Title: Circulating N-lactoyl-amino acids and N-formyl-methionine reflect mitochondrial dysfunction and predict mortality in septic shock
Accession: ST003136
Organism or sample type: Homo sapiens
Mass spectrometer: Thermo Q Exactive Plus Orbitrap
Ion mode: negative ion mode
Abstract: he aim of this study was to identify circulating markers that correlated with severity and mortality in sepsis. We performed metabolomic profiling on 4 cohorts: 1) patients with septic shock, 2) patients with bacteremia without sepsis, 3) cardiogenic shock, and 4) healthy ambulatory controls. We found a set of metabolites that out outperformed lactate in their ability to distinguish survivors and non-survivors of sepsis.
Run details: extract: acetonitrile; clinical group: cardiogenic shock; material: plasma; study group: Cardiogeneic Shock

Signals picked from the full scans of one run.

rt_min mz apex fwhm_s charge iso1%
1.46 94.981 1.3e6 104 - -
1.46 119.017 4.4e5 145 - -
1.46 112.004 4.5e4 18 - -
1.46 74.033 3.5e4 34 - -
1.46 100.023 3.4e4 30 - -
1.48 98.025 5.6e5 38 - -
1.48 194.906 3.6e5 28 - -
1.48 215.033 1.2e5 8 - -
1.48 134.973 9.1e4 116 - -
1.48 195.906 5.7e4 25 - -
1.48 217.030 3.7e4 11 - -
1.50 101.061 3.5e6 16 1 6
1.50 87.045 4.7e5 25 1 5
1.50 134.025 2.3e4 37 - -
1.52 73.030 8.6e5 111 - -
1.52 102.020 3.7e4 843 - -
1.57 171.020 3.4e4 307 - -
1.59 265.075 4.9e4 145 - -
1.61 122.025 6.9e4 12 - -
1.61 176.976 2.6e4 114 - -
1.63 125.900 4.5e4 8 - -
1.70 132.946 6.0e4 115 - -
1.72 135.971 4.1e4 209 - -
1.72 108.902 3.2e4 71 - -
1.72 116.960 2.9e4 189 - -
1.72 139.051 2.5e4 171 - -
1.74 74.025 6.1e4 29 - -
1.79 122.025 6.9e4 12 - -
1.81 295.808 6.9e4 127 - -
1.83 125.900 2.5e4 12 - -
1.83 192.958 2.2e4 86 - -
1.92 85.005 9.2e5 52 - -
1.92 92.928 3.5e5 126 - -
1.92 125.900 2.4e4 19 - -
1.96 172.958 4.9e5 57 - -
1.99 94.925 2.2e5 126 - -
1.99 130.957 2.6e4 107 - -
2.05 173.004 3.6e4 128 - -
2.16 91.030 2.1e5 57 - -
2.21 196.900 3.6e4 116 - -
2.27 83.025 8.6e5 58 - -
2.27 156.991 3.2e5 63 - -
2.29 141.017 2.9e6 59 - -
2.34 139.976 2.4e4 225 - -
2.43 91.030 2.0e5 7 - -
2.43 238.911 5.1e4 156 - -
2.45 85.005 1.2e6 8 1 3
2.49 116.929 6.9e5 21 - -
2.49 89.025 5.0e5 21 - -
2.49 172.958 4.6e5 8 - -
2.49 141.012 2.2e4 54 - -
2.52 101.061 1.1e6 301 - -
2.54 74.025 6.8e4 37 - -
2.54 104.026 4.3e4 91 - -
2.54 102.010 3.4e4 128 - -
2.56 83.025 8.1e5 20 - -
2.56 172.958 4.6e5 12 - -
2.60 85.005 1.1e6 12 - -
2.60 74.025 6.7e4 5 - -
2.63 146.966 6.1e5 19 - -
2.63 198.892 3.6e4 122 - -
2.65 156.955 3.4e4 111 - -
2.67 262.872 2.7e4 119 - -
2.69 116.973 3.4e5 71 - -
2.69 76.959 4.6e4 171 - -
2.71 119.947 3.0e5 137 - -
2.74 121.944 1.0e5 139 - -
2.74 96.922 4.0e4 130 - -
2.76 152.939 4.3e4 111 - -
2.76 84.029 3.3e4 397 - -
2.76 141.011 2.4e4 36 - -
2.78 180.926 8.5e4 139 - -
2.80 176.984 1.6e5 135 - -
2.80 74.025 6.3e4 20 - -
2.80 246.898 4.4e4 104 - -
2.80 278.903 3.2e4 145 - -
2.82 228.932 7.4e4 114 - -
2.91 344.875 2.4e4 118 - -
2.91 286.891 2.4e4 103 - -
2.93 83.025 8.4e5 266 - -
2.93 166.994 3.5e4 471 - -
2.96 204.913 7.2e4 169 - -
2.96 198.966 3.5e4 73 - -
3.00 294.904 2.9e4 89 - -
3.02 182.923 3.2e4 140 - -
3.02 249.956 3.1e4 141 - -
3.04 187.994 7.4e4 21 - -
3.04 141.968 2.8e4 17 - -
3.07 84.009 1.3e5 122 - -
3.07 145.984 5.8e4 17 - -
3.07 163.950 2.6e4 13 - -
3.15 146.966 6.2e5 93 - -
3.15 244.906 3.5e4 148 - -
3.15 140.978 2.3e4 144 - -
3.20 224.934 4.6e4 151 - -
3.20 141.012 2.7e4 34 - -
3.22 116.973 4.1e5 32 - -
3.22 141.020 6.4e4 11 - -
3.22 141.024 3.0e4 7 - -
3.24 126.976 5.1e4 136 - -
3.24 122.968 5.0e4 149 - -
3.29 85.005 1.1e6 104 - -
3.29 99.958 8.5e4 147 - -
3.29 262.930 7.5e4 128 - -
3.29 135.020 3.6e4 143 - -
3.29 118.952 3.3e4 168 - -
3.31 222.937 1.3e5 156 - -
3.31 74.962 1.2e5 168 - -
3.31 328.901 3.4e4 99 - -
3.31 101.954 2.9e4 123 - -
3.33 91.030 2.4e5 116 - -
3.33 74.025 7.8e4 37 - -
3.37 141.022 3.0e4 57 - -
3.40 264.927 2.8e4 116 - -
3.42 156.965 7.0e4 178 - -
3.42 81.991 3.4e4 190 - -
3.44 141.011 3.1e4 16 - -
3.46 180.952 3.2e4 201 - -
3.48 326.909 3.5e4 119 - -
3.51 229.966 4.5e4 118 - -
3.51 106.986 2.8e4 116 - -
3.51 269.959 2.8e4 97 - -
3.51 320.914 2.6e4 143 - -
3.53 182.989 1.6e5 153 - -
3.53 197.093 3.2e4 233 - -
3.60 188.939 1.1e5 149 - -
3.60 164.978 9.4e4 128 - -
3.60 162.960 7.0e4 119 - -
3.60 128.010 2.9e4 350 - -
3.62 204.971 3.9e5 235 - -
3.62 310.935 8.0e4 91 - -
3.62 213.971 2.9e4 104 - -
3.62 158.962 2.3e4 161 - -
3.64 124.002 3.8e5 85 - -
3.64 286.917 6.7e4 155 - -
3.68 311.969 2.6e4 85 - -
3.71 270.943 1.7e5 120 - -
3.71 138.999 2.4e4 123 - -
3.75 376.907 4.0e4 89 - -
3.75 344.933 4.0e4 99 - -
3.77 172.958 5.0e5 33 - -
3.77 304.940 7.2e4 107 - -
3.79 89.025 5.8e5 65 - -
3.79 116.973 5.3e5 34 - -
3.82 220.945 1.2e5 308 - -
3.82 74.025 6.6e4 24 - -
3.82 392.938 5.7e4 98 - -
3.84 172.958 5.3e5 8 - -
3.84 410.905 2.5e4 73 - -
3.86 156.991 3.9e5 93 - -
3.95 141.011 4.2e4 52 - -
3.97 103.004 5.6e5 180 - -
3.97 118.918 2.4e5 160 - -
3.97 118.970 1.8e5 164 - -
3.97 238.968 3.3e4 124 - -
3.99 124.002 4.3e5 108 - -
4.04 108.007 2.7e4 98 - -
4.06 386.943 4.2e4 62 - -
4.06 408.912 2.7e4 95 - -
4.06 426.936 2.5e4 87 - -
4.08 74.025 6.2e4 24 - -
4.08 320.971 4.9e4 102 - -
4.08 267.066 2.6e4 9 - -
4.10 116.973 5.1e5 67 - -
4.12 368.920 5.1e4 185 - -
4.17 172.958 5.7e5 12 - -
4.17 140.963 2.8e4 20 - -
4.17 141.073 2.6e4 8 - -
4.21 141.012 4.0e4 32 - -
4.28 127.001 1.8e5 230 - -
4.28 458.910 2.7e4 77 - -
4.30 450.923 4.0e4 164 - -
4.32 77.016 2.3e4 93 - -
4.34 490.915 2.3e4 161 - -
4.37 302.948 8.4e4 188 - -
4.37 384.951 6.1e4 164 - -
4.37 280.979 3.5e4 98 - -
4.43 74.025 5.9e4 22 - -
4.45 91.030 2.1e5 22 - -
4.48 89.025 6.7e5 45 - -
4.48 143.021 6.8e4 179 - -
4.54 104.007 2.4e4 152 - -
4.61 140.962 3.5e4 40 - -
4.72 262.955 1.4e5 345 1 6
4.72 141.023 5.3e4 102 - -
4.72 362.982 2.4e4 93 - -
4.81 146.966 7.0e5 99 - -
4.81 143.991 2.2e5 114 1 5
4.81 141.011 5.3e4 49 - -
4.83 74.025 6.3e4 25 - -
4.85 344.958 1.1e5 151 - -
4.85 141.071 3.6e4 19 - -
4.85 122.022 3.1e4 176 - -
4.85 532.926 2.8e4 112 - -
4.87 89.025 7.4e5 81 - -
4.87 156.991 5.9e5 112 - -
4.87 223.020 3.1e5 155 - -
4.87 403.000 2.5e4 78 - -
4.87 77.016 2.3e4 19 - -
4.90 141.017 7.8e6 189 1 4
